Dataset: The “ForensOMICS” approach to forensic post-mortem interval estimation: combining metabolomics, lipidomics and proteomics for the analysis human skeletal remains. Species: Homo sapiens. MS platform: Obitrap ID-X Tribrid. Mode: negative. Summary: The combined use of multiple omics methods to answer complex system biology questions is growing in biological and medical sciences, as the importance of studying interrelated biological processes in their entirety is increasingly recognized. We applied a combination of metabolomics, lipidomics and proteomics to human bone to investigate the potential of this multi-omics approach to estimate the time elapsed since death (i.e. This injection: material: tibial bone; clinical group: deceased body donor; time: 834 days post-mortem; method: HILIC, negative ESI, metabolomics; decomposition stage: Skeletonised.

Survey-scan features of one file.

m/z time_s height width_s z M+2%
517.342 234 4.8e4 5 1 -
442.239 234 4.7e4 5 - -
482.250 234 4.6e4 6 1 -
447.346 234 4.5e4 4 - -
512.297 234 4.0e4 7 - -
1099.620 234 3.9e4 9 - -
404.234 234 3.9e4 5 - -
434.281 234 3.4e4 8 - -
483.382 234 3.1e4 8 - -
728.498 235 1.3e5 7 - -
469.258 235 1.1e5 6 1 87
750.543 235 9.0e4 7 - -
566.245 235 8.8e4 6 1 71
452.268 235 7.5e4 5 1 60
1100.624 235 6.5e4 7 1 33
773.376 235 6.0e4 24 - -
568.401 235 4.7e4 12 - -
1048.865 235 4.4e4 4 - -
1197.610 235 4.0e4 8 1 -
484.378 235 3.8e4 8 - -
779.551 235 3.7e4 7 - -
1109.649 235 3.3e4 9 - -
684.338 235 3.2e4 22 1 -
548.319 235 3.0e4 4 - -
547.315 236 5.1e4 5 - -
488.892 236 3.7e4 8 - -
1074.880 236 3.6e4 5 1 -
829.711 236 3.4e4 13 - -
1047.861 236 3.3e4 6 - -
570.337 236 3.0e4 6 - -
689.517 236 5.6e4 7 - -
1171.587 236 4.7e4 6 1 -
682.487 236 3.8e4 8 1 -
1023.604 237 3.0e4 4 - -
551.339 237 2.9e4 7 - -
1051.606 237 1.2e5 7 - -
774.536 237 1.2e5 7 1 -
564.342 237 7.7e4 6 1 -
715.625 237 6.9e4 10 1 21
1015.623 237 5.3e4 6 1 -
1073.877 237 5.0e4 5 - -
1175.612 237 3.9e4 4 1 -
531.370 237 3.6e4 37 - -
1155.670 237 3.1e4 8 1 -
729.500 237 3.1e4 7 - -
537.323 237 2.9e4 7 - -
1066.639 238 1.5e5 7 1 25
1065.635 238 1.3e5 7 - -
1163.626 238 7.4e4 7 1 36
1078.621 238 6.0e4 7 1 -
1129.616 238 5.3e4 4 1 -
451.339 238 4.9e4 18 - -
661.329 238 4.7e4 5 1 -
757.521 238 3.4e4 6 - -
835.449 238 2.8e4 2 - -
457.269 239 6.2e4 6 1 -
644.383 241 1.1e5 6 1 -
561.367 241 5.1e4 7 1 -
661.373 242 7.9e4 5 1 -
767.549 242 7.2e4 6 - -
758.360 242 4.4e4 7 1 -
617.462 242 3.1e4 5 - -
889.590 242 3.3e4 6 - -
604.459 243 1.6e5 6 1 -
646.477 243 1.2e5 6 1 -
368.294 243 8.6e4 6 1 -
423.309 243 7.3e4 7 1 41
867.602 243 3.4e4 6 - -
624.866 243 3.3e4 17 - -
669.504 243 3.3e4 5 - -
670.399 243 2.8e4 6 1 -
499.277 243 2.8e4 7 - -
459.325 243 1.6e5 5 1 -
677.518 243 1.6e5 6 - -
495.336 243 1.3e5 5 - -
1087.622 243 8.7e4 8 1 66
835.507 243 8.5e4 6 1 -
1001.629 243 6.6e4 7 1 -
616.459 243 5.5e4 9 - -
823.450 243 4.4e4 6 - -
477.320 243 4.1e4 7 - -
558.331 243 3.9e4 5 - -
853.587 243 3.2e4 10 1 -
664.488 243 2.8e4 9 - -
579.497 244 1.1e5 10 1 -
717.468 244 1.1e5 6 1 -
1061.878 244 8.7e4 5 1 30
742.546 244 7.8e4 7 - -
1097.649 244 7.3e4 8 1 -
527.362 244 6.3e4 5 1 -
577.481 244 5.6e4 14 1 -
605.439 244 5.5e4 6 - -
757.446 244 4.3e4 6 1 92
971.701 244 4.2e4 6 1 -
573.368 244 3.0e4 6 - -
831.551 244 2.8e4 5 - -
495.302 244 2.8e4 6 - -
1115.924 245 3.2e4 9 1 -
789.504 245 3.0e4 8 - -
1114.641 245 2.8e4 10 - -
678.521 245 6.3e4 7 - -
574.326 245 4.9e4 7 - -
496.339 245 4.4e4 5 - -
736.501 245 4.3e4 5 1 -
794.509 245 3.2e4 5 - -
593.394 245 2.9e4 4 - -
382.310 246 1.4e5 6 1 -
743.549 246 4.3e4 6 1 -
459.349 246 2.9e4 7 - -
505.331 247 5.4e4 16 - -
785.459 247 5.2e4 7 1 -
437.398 247 1.6e5 11 1 -
861.522 247 8.6e4 8 1 -
1087.894 247 7.0e4 10 1 51
843.550 247 6.2e4 11 1 -
849.465 247 5.7e4 8 1 -
815.517 247 4.9e4 7 - -
1141.941 247 4.7e4 7 1 -
783.461 247 4.3e4 7 1 -
521.455 247 4.2e4 14 - -
997.717 247 4.0e4 8 1 -
441.289 247 3.8e4 7 - -
915.606 247 3.2e4 7 1 -
793.566 248 1.3e5 9 1 -
704.537 248 9.3e4 8 1 -
607.455 249 2.9e4 6 - -
1053.635 250 4.3e4 3 - -
549.367 250 3.8e4 6 1 -
986.646 250 3.7e4 6 1 -
975.679 250 3.4e4 8 1 -
1038.679 251 5.8e4 7 - -
441.107 251 4.7e4 5 - -
547.352 251 3.8e4 6 - -
1089.676 251 3.0e4 5 - -
798.556 251 2.9e4 3 - -
995.672 251 1.1e5 5 1 -
368.294 251 1.0e5 6 1 -
1117.616 251 3.2e4 6 - -
463.414 252 1.4e5 8 1 -
1169.685 252 1.3e5 7 1 36
989.606 252 1.3e5 6 1 28
1075.659 252 5.5e4 7 1 -
1054.639 252 4.6e4 7 1 42
1015.836 252 3.7e4 5 - -
411.382 252 1.4e5 21 - -
1039.609 252 1.3e5 6 1 47
1103.600 252 1.1e5 6 1 31
1066.632 252 8.3e4 7 1 40
382.273 252 7.8e4 6 1 -
985.643 252 5.8e4 6 - -
765.530 252 4.2e4 7 - -
1163.615 252 3.8e4 5 1 -
1064.667 252 3.6e4 5 - -
471.299 252 2.9e4 5 - -
1129.618 252 2.7e4 3 - -
1149.590 253 5.7e4 6 1 -
724.809 253 4.1e4 5 - -
1171.588 253 3.5e4 5 - -
1003.622 253 3.2e4 7 1 -
820.183 254 1.4e5 5 1 64
531.487 254 9.0e4 6 1 -
793.165 254 8.4e4 6 1 89
707.508 254 7.1e4 5 - -
495.367 254 3.8e4 5 - -
664.561 254 3.4e4 6 - -
582.471 254 2.9e4 7 - -
1078.618 254 3.8e4 3 - -
1003.836 255 1.2e5 2 1 -
903.606 255 5.0e4 5 - -
1029.852 255 4.6e4 5 1 -
412.386 255 3.7e4 14 - -
610.502 255 3.5e4 5 - -
1155.955 255 3.1e4 6 1 -
889.533 255 2.9e4 18 - -
452.311 255 2.8e4 10 - -
781.564 255 1.4e5 3 1 18
775.557 255 7.7e4 16 - -
1075.893 255 7.7e4 4 1 -
837.465 255 7.2e4 6 1 -
1151.701 255 5.0e4 6 1 -
985.716 255 5.0e4 7 1 -
521.419 255 4.8e4 5 - -
867.602 255 4.7e4 4 1 -
773.459 255 3.9e4 6 - -
803.519 255 3.7e4 7 - -
845.564 255 2.9e4 6 - -
708.511 255 2.9e4 6 1 -
497.352 256 4.3e4 8 1 -
849.523 256 1.2e5 6 1 -
771.460 256 4.8e4 8 - -
648.493 256 3.6e4 6 - -
531.437 257 4.9e4 9 - -
556.878 257 4.5e4 4 - -
503.326 257 3.8e4 5 - -
564.342 257 1.3e5 6 1 -
547.315 257 3.0e4 7 - -
541.481 258 7.2e4 6 1 -
857.565 258 7.0e4 9 - -
642.475 258 4.1e4 5 1 -
643.513 258 3.1e4 5 - -
